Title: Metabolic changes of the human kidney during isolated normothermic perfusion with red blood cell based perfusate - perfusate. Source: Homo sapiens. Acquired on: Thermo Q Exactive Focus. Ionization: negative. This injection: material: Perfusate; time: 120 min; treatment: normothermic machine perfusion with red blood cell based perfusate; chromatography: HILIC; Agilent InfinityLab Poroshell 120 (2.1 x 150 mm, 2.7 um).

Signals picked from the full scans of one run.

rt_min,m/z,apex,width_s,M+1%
13.96,96.977,6.5e4,6,-
13.96,175.016,1.2e5,4,-
13.98,196.914,6.1e4,19,-
13.98,78.956,3.5e4,6,-
13.99,175.005,4.8e4,22,-
14.00,119.001,3.4e4,3,-
14.00,140.973,3.3e4,2,-
14.01,76.970,5.0e4,4,-
14.02,174.893,2.0e5,7,-
14.02,125.900,4.3e4,3,-
14.03,140.971,3.5e4,5,-
14.05,78.958,2.3e5,12,-
14.05,175.020,1.9e5,3,-
14.05,141.063,2.9e4,3,-
14.05,80.974,1.8e5,51,-
14.05,105.019,1.2e5,81,-
14.05,119.070,4.8e4,2,-
14.05,445.034,4.1e4,8,-
14.05,76.979,3.0e4,8,-
14.06,173.281,3.0e4,4,-
14.08,175.017,2.3e5,5,-
14.08,141.061,3.6e4,26,-
14.09,140.986,6.4e4,19,-
14.09,224.095,6.0e4,401,-
14.10,78.958,2.4e5,8,-
14.10,182.997,3.2e4,22,-
14.10,156.895,3.1e4,6,-
14.10,76.979,3.2e4,13,-
14.11,76.970,5.9e4,5,-
14.12,174.908,5.3e4,6,-
14.12,175.007,3.5e4,2,-
14.13,96.977,7.0e4,7,-
14.13,125.900,4.1e4,6,-
14.14,76.970,5.0e4,1,-
14.17,174.893,1.9e5,2,-
14.19,175.019,2.0e5,2,-
14.19,125.900,4.2e4,4,-
14.19,185.118,2.9e4,56,-
14.20,96.977,6.7e4,6,-
14.21,78.958,2.3e5,5,-
14.21,174.899,7.4e4,7,-
14.22,90.027,4.4e4,41,-
14.22,118.999,4.2e4,2,-
14.22,140.986,5.8e4,2,-
14.22,76.970,5.4e4,5,-
14.22,175.005,4.6e4,8,-
14.23,583.974,5.5e4,94,-
14.23,125.900,4.4e4,2,-
14.23,174.894,2.2e5,4,-
14.25,172.088,3.4e4,19,-
14.26,78.958,2.1e5,7,-
14.26,76.970,5.3e4,4,-
14.26,125.900,4.3e4,5,-
14.28,119.000,4.9e4,4,-
14.29,140.986,7.0e4,8,-
14.29,111.008,6.0e4,63,-
14.30,78.958,2.1e5,8,-
14.32,175.018,2.1e5,7,-
14.32,174.892,1.2e5,1,-
14.32,119.069,4.9e4,7,-
14.34,115.007,2.4e5,42,8
14.34,174.895,2.2e5,6,-
14.34,119.000,5.0e4,6,-
14.34,175.020,1.9e5,3,-
14.34,76.970,5.3e4,5,-
14.34,85.029,5.1e4,31,-
14.34,119.070,4.6e4,3,-
14.34,175.005,4.3e4,3,-
14.36,174.899,7.6e4,8,-
14.37,83.033,3.5e4,17,-
14.37,118.999,4.2e4,2,-
14.41,96.977,7.8e4,17,-
14.42,175.018,2.1e5,5,-
14.42,119.069,5.1e4,5,-
14.42,175.006,4.8e4,5,-
14.44,174.893,1.8e5,2,-
14.44,174.899,7.3e4,8,-
14.44,118.999,4.2e4,4,-
14.44,78.958,2.2e5,10,-
14.46,174.893,1.7e5,1,-
14.46,76.970,5.6e4,5,-
14.48,175.019,1.9e5,2,-
14.49,119.000,4.8e4,2,-
14.50,76.970,5.5e4,5,-
14.50,85.029,5.3e4,8,-
14.51,175.004,3.5e4,4,-
14.52,105.019,1.4e5,24,-
14.52,119.069,5.5e4,4,-
14.52,196.903,3.3e4,1,-
14.53,175.017,2.1e5,4,-
14.53,125.900,4.2e4,15,-
14.54,88.988,1.8e5,9,-
14.54,85.029,4.2e4,3,-
14.56,175.020,1.2e5,2,-
14.56,119.000,5.1e4,6,-
14.56,156.893,3.1e4,7,-
14.56,174.894,2.1e5,8,-
14.57,78.958,2.3e5,13,-
14.57,175.006,4.2e4,7,-
14.57,174.905,3.3e4,5,-
14.59,118.999,4.3e4,2,-
14.60,175.019,2.1e5,2,-
14.60,96.977,6.8e4,6,-
14.60,125.900,3.9e4,9,-
14.62,174.894,2.0e5,4,-
14.62,156.893,3.2e4,3,-
14.62,78.958,2.1e5,4,-
14.63,76.970,5.5e4,4,-
14.64,119.070,5.1e4,7,-
14.65,175.018,2.0e5,4,-
14.65,78.958,1.9e5,5,-
14.66,156.893,3.0e4,10,-
14.66,75.009,3.2e4,5,-
14.67,103.003,5.8e4,252,-
14.69,175.005,5.0e4,7,-
14.69,174.907,3.7e4,10,-
14.72,78.958,2.1e5,7,-
14.72,182.997,2.9e4,102,-
14.73,174.898,1.2e5,2,-
14.73,125.900,4.0e4,5,-
14.74,175.020,1.8e5,2,-
14.74,78.958,1.3e5,2,-
14.74,119.070,4.4e4,4,-
14.75,174.894,2.0e5,10,-
14.76,78.958,1.9e5,3,-
14.77,125.900,4.4e4,7,-
14.78,175.020,1.5e5,1,-
14.79,136.991,6.0e4,59,-
14.81,175.018,2.0e5,14,-
14.81,119.069,5.3e4,6,-
14.82,76.970,6.3e4,10,-
14.83,96.977,7.6e4,25,-
14.84,85.029,5.8e4,54,-
14.84,78.958,2.3e5,7,-
14.84,80.974,1.5e5,187,-
14.84,123.021,8.9e4,251,-
14.88,136.991,5.9e4,13,-
14.89,175.020,1.7e5,3,-
14.94,156.894,3.0e4,29,-
14.95,174.907,4.2e4,4,-
14.95,196.903,3.0e4,3,-
14.96,174.899,5.4e4,5,-
14.96,175.005,4.7e4,4,-
14.97,78.958,1.9e5,3,-
14.98,125.900,4.3e4,12,-
15.01,174.895,1.9e5,18,-
15.01,174.907,3.1e4,13,-
15.02,115.007,2.4e5,56,-
15.02,140.986,7.7e4,54,-
15.07,136.991,5.9e4,7,-
15.07,175.019,1.8e5,2,-
15.07,119.070,4.8e4,13,-
15.07,156.895,3.2e4,5,-
15.08,187.097,3.2e4,78,-
15.09,125.900,4.2e4,6,-
15.13,287.397,3.0e4,3,-
15.14,175.020,1.4e5,4,-
15.15,92.034,2.3e5,150,-
15.15,174.893,1.7e5,5,-
15.16,175.007,3.1e4,3,-
15.17,76.970,5.7e4,12,-
15.17,213.185,2.9e4,18,-
15.18,78.958,2.0e5,15,-
15.19,88.988,1.6e5,41,-
15.19,130.060,3.4e4,11,-
15.21,138.019,7.0e4,380,-
15.22,156.894,3.4e4,58,-
15.27,125.900,4.3e4,7,-
15.27,196.903,3.0e4,10,-
15.28,174.899,5.4e4,32,-
15.28,175.005,4.5e4,4,-
15.28,174.907,3.9e4,14,-
15.32,125.900,3.5e4,4,-
15.37,76.970,6.3e4,18,-
15.37,196.903,3.5e4,6,-
15.39,125.900,3.6e4,6,-
15.40,78.958,1.9e5,8,-
15.44,216.853,3.4e4,49,-
15.46,78.958,1.8e5,12,-
15.47,125.900,3.8e4,6,-
15.49,196.903,3.2e4,6,-
15.50,111.008,6.4e4,104,-
15.53,174.893,1.7e5,2,-
15.53,118.999,4.8e4,4,-
15.55,78.958,1.8e5,13,-
15.55,236.971,3.9e4,14,-
15.55,175.020,1.4e5,3,-
15.56,78.959,1.3e5,2,-
15.56,174.907,3.5e4,13,-
15.56,76.970,6.2e4,6,-
15.58,174.899,3.7e4,2,-
15.61,174.893,1.6e5,4,-
15.62,125.900,4.2e4,11,-
15.62,119.070,4.6e4,6,-
15.67,78.958,1.8e5,7,-
15.67,76.970,6.5e4,4,-
15.67,136.991,6.4e4,36,13
15.67,174.907,3.2e4,10,-
15.67,140.986,7.6e4,30,-
15.69,196.903,3.8e4,11,-
